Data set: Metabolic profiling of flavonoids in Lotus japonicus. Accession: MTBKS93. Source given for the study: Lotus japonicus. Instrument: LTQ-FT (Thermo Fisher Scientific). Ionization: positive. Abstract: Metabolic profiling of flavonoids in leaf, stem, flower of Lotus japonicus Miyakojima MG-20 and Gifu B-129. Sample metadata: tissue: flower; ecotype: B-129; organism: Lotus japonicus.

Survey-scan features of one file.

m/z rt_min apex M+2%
551.342 55.60 5.0e4 -
405.458 55.60 1.9e4 -
611.284 55.61 2.9e4 -
816.955 55.64 8.0e4 -
311.997 55.64 4.8e4 -
1361.255 55.65 2.8e4 -
308.000 55.67 1.6e4 -
304.640 55.68 1.8e4 -
378.035 55.69 3.1e4 -
482.981 55.71 8.1e4 -
309.998 55.75 8.7e4 -
814.963 55.75 6.5e4 -
304.641 55.76 1.9e4 -
820.988 55.77 2.1e4 -
815.962 55.80 2.2e4 -
816.958 55.83 1.0e5 -
405.458 55.84 1.9e4 -
818.959 55.85 4.7e4 -
540.609 55.85 3.4e4 -
405.208 55.85 2.3e4 -
550.847 55.85 2.0e4 -
308.000 55.85 1.7e4 -
478.977 55.86 7.5e4 -
841.875 55.87 1.8e4 -
309.997 55.87 1.7e4 -
482.980 55.88 6.1e4 -
814.963 55.88 3.9e4 -
812.966 55.88 2.1e4 -
405.458 55.88 1.8e4 -
1123.627 55.89 3.3e4 -
550.848 55.98 2.1e4 -
405.457 55.98 1.7e4 -
380.028 56.00 2.1e4 -
1125.685 56.00 2.0e4 -
816.962 56.03 5.6e4 -
482.978 56.03 4.5e4 -
405.458 56.04 1.9e4 -
1102.657 56.04 1.9e4 -
550.848 56.06 2.3e4 -
478.977 56.07 6.3e4 -
